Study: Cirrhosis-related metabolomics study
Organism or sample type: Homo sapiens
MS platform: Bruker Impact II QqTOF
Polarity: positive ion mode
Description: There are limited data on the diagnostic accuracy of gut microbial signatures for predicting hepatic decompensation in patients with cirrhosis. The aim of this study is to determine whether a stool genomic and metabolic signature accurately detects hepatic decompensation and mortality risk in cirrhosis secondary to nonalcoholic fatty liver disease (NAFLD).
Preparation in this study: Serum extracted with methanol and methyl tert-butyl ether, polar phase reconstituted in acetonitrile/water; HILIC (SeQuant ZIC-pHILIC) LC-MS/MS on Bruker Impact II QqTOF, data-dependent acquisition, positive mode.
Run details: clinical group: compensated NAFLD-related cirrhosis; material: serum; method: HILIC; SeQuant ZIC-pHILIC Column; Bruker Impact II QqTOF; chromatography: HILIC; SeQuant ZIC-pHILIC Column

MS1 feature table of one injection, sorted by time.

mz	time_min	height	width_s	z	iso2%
305.186	0.09	5.1e2	7	-	-
239.149	0.12	6.5e2	20	-	-
168.069	0.12	5.9e2	9	-	-
193.144	0.16	3.4e2	9	-	-
251.188	0.19	5.0e2	21	-	-
241.215	0.21	5.6e2	7	-	-
255.233	0.24	7.1e2	3	-	-
113.060	0.25	7.2e2	67	-	-
102.128	0.25	6.3e2	9	-	-
109.077	0.25	6.2e2	9	-	-
185.118	0.25	4.0e2	4	-	-
115.087	0.27	5.3e2	5	-	-
153.066	0.28	7.1e2	14	-	-
340.036	0.28	4.5e2	6	-	-
382.083	0.28	3.7e2	7	-	-
628.384	0.31	6.0e2	13	-	-
426.215	0.31	4.1e2	5	-	-
155.107	0.32	6.4e2	24	-	-
312.205	0.32	6.1e2	10	-	-
101.060	0.32	4.9e2	10	-	-
371.318	0.32	4.6e2	12	-	-
561.313	0.32	4.1e2	9	-	-
227.201	0.35	4.8e2	11	-	-
314.149	0.35	4.3e2	7	-	-
433.241	0.42	6.9e2	9	-	-
255.233	0.42	6.5e2	15	-	-
241.218	0.42	6.8e2	14	-	-
130.086	0.42	6.7e2	11	-	-
211.168	0.42	5.0e2	10	-	-
128.071	0.46	6.8e2	18	-	-
251.990	0.46	6.0e2	16	-	-
419.317	0.49	5.6e2	13	-	-
159.066	0.50	6.8e2	41	-	-
628.378	0.50	6.1e2	47	-	-
297.278	0.52	8.8e2	13	-	-
144.102	0.52	7.6e2	44	-	-
167.107	0.52	5.2e2	7	-	-
403.093	0.53	5.8e2	23	-	-
102.128	0.55	5.3e2	13	-	-
296.117	0.56	6.9e2	40	-	-
109.077	0.58	7.1e2	21	-	-
391.283	0.60	5.5e2	14	-	-
126.056	0.60	4.7e2	4	-	-
152.082	0.62	5.7e2	46	-	-
141.091	0.63	4.5e2	6	-	-
246.206	0.65	7.9e2	56	-	-
305.185	0.65	5.6e2	7	-	-
144.983	0.65	4.5e2	10	-	-
199.169	0.66	8.4e2	22	-	-
168.069	0.66	7.0e2	43	-	-
146.081	0.66	6.9e2	20	-	-
269.249	0.66	6.5e2	12	-	-
561.314	0.66	5.4e2	17	-	-
128.082	0.66	5.3e2	8	-	-
344.226	0.67	6.1e2	19	-	-
200.165	0.68	6.3e2	17	-	-
251.186	0.68	5.5e2	5	-	-
403.096	0.68	4.7e2	12	-	-
241.215	0.71	5.4e2	29	-	-
199.133	0.72	5.4e2	10	-	-
115.073	0.72	5.3e2	7	-	-
432.282	0.72	4.5e2	19	-	-
240.054	0.75	7.4e2	34	-	-
213.185	0.75	4.9e2	25	-	-
117.092	0.78	6.1e2	10	-	-
132.066	0.78	4.6e2	8	-	-
227.200	0.79	6.8e2	24	-	-
621.395	0.82	8.1e2	36	-	-
352.176	0.83	4.2e2	9	-	-
141.114	0.84	7.6e2	32	-	-
297.275	0.84	5.7e2	9	-	-
255.232	0.86	6.7e2	26	-	-
153.067	0.86	5.0e2	13	-	-
333.178	0.86	4.0e2	7	-	-
119.087	0.87	7.3e2	35	-	-
376.344	0.87	6.5e2	33	-	-
73.065	0.87	5.1e2	24	-	-
388.252	0.90	7.9e2	13	-	-
305.188	0.90	6.7e2	20	-	-
128.072	0.90	5.7e2	32	-	-
314.149	0.94	5.4e2	11	-	-
89.060	0.94	8.2e2	11	-	-
117.092	0.94	6.5e2	5	-	-
109.076	0.96	8.5e2	24	-	-
102.128	0.96	7.5e2	32	-	-
130.086	0.96	6.4e2	35	-	-
433.243	0.98	8.8e2	38	-	-
269.248	0.98	7.1e2	32	-	-
391.287	0.98	3.7e2	15	-	-
133.105	0.99	4.2e2	8	-	-
171.138	0.99	4.1e2	13	-	-
144.983	1.02	4.8e2	7	-	-
345.207	1.04	5.0e2	9	-	-
240.054	1.04	5.5e2	18	-	-
403.092	1.04	5.1e2	23	-	-
126.055	1.04	4.8e2	10	-	-
123.056	1.06	1.0e3	34	-	-
419.318	1.06	6.1e2	8	-	-
128.082	1.06	5.8e2	13	-	-
251.186	1.07	7.6e2	21	-	-
251.989	1.07	6.7e2	7	-	-
171.101	1.09	6.6e2	48	-	-
227.174	1.09	5.6e2	11	-	-
109.102	1.12	5.2e2	11	-	-
210.087	1.12	7.2e2	10	-	-
137.071	1.12	4.4e2	9	-	-
141.091	1.16	4.3e2	8	-	-
200.165	1.16	3.9e2	13	-	-
239.149	1.17	5.7e2	32	-	-
255.230	1.17	5.0e2	15	-	-
725.280	1.20	2.1e3	8	1	-
564.349	1.20	7.9e2	7	-	-
606.394	1.20	5.9e2	8	-	-
949.590	1.21	1.5e3	7	-	-
459.263	1.21	5.2e2	7	-	-
502.344	1.23	6.9e2	7	-	-
592.379	1.23	6.8e2	10	-	-
535.331	1.23	6.3e2	8	-	-
444.303	1.23	5.2e2	10	-	-
481.301	1.24	1.2e3	16	-	-
664.457	1.24	1.1e3	15	-	-
463.290	1.29	1.1e3	12	-	-
491.297	1.29	6.5e2	10	-	-
532.351	1.29	5.3e2	10	-	-
620.403	1.29	4.8e2	12	-	-
248.258	1.29	9.5e2	8	-	-
498.328	1.29	6.0e2	8	-	-
548.352	1.29	5.7e2	14	-	-
358.242	1.32	1.3e3	10	-	-
504.321	1.32	7.6e2	11	-	-
511.276	1.34	1.5e3	11	-	-
316.195	1.34	1.1e3	8	-	-
388.255	1.37	1.3e3	25	-	-
288.232	1.37	1.3e3	8	-	-
497.298	1.37	6.1e2	11	-	-
271.206	1.37	1.4e3	13	-	-
340.216	1.37	1.2e3	8	-	-
89.060	1.37	4.1e2	5	-	-
460.285	1.42	2.2e3	14	-	-
484.285	1.42	1.3e3	13	-	-
462.295	1.42	5.4e2	9	-	-
145.134	1.42	5.2e2	8	-	-
419.257	1.46	2.2e3	14	1	-
155.010	1.46	1.1e3	18	-	-
424.284	1.46	9.6e2	11	-	-
556.368	1.46	5.2e2	19	-	-
422.304	1.51	2.3e3	14	-	-
408.251	1.51	2.0e3	17	-	-
830.531	1.51	2.0e3	12	-	-
813.505	1.51	1.8e3	9	-	-
826.499	1.51	1.3e3	9	-	-
643.221	1.51	1.2e3	12	-	-
405.279	1.51	1.0e3	14	-	-
396.252	1.51	9.4e2	12	-	-
506.298	1.51	8.6e2	12	-	-
396.287	1.56	1.6e3	14	-	-
382.237	1.56	1.5e3	12	-	-
379.262	1.56	1.3e3	12	-	-
618.405	1.56	5.3e2	14	-	-
416.214	1.56	4.9e2	15	-	-
820.347	1.61	1.5e3	9	-	-
941.223	1.70	1.2e3	9	1	-
735.680	1.70	1.2e3	9	-	-
346.075	1.70	4.4e2	8	-	-
616.135	1.71	1.0e3	11	-	-
163.133	1.71	6.0e2	27	-	-
444.112	1.75	5.3e2	8	-	-
534.714	2.00	2.1e3	12	-	-
465.322	2.09	2.4e3	18	-	-
792.222	2.09	2.4e3	15	-	-
810.552	2.14	2.3e3	12	-	-
860.595	2.14	2.2e3	21	-	-
792.880	2.19	2.1e3	21	-	-
853.597	2.19	2.1e3	50	-	-
759.191	2.24	2.3e3	21	3	-
783.542	2.24	2.3e3	45	-	-
531.362	2.24	2.2e3	15	-	-
812.562	2.24	2.2e3	30	-	-
547.219	2.29	2.3e3	15	-	-
726.012	2.29	2.0e3	36	-	-
241.144	2.29	2.0e3	12	-	-
723.005	2.29	2.0e3	39	-	-
729.765	2.34	2.4e3	21	-	-
744.772	2.34	2.3e3	47	-	-
846.591	2.34	2.2e3	42	-	-
762.784	2.34	2.2e3	45	-	-
548.365	2.34	2.1e3	12	-	-
752.026	2.34	1.9e3	42	2	-
777.047	2.34	1.9e3	39	-	-
719.254	2.34	1.8e3	42	-	-
758.784	2.34	1.8e3	21	-	-
704.743	2.34	1.7e3	39	-	-
759.032	2.39	2.2e3	30	2	-
880.507	2.39	2.2e3	12	-	-
799.311	2.39	2.0e3	47	-	-
781.051	2.39	2.0e3	45	-	-
191.106	2.39	1.8e3	12	-	-
935.532	2.44	2.3e3	12	-	-
165.091	2.44	2.2e3	27	-	-
780.496	2.44	1.9e3	15	-	-
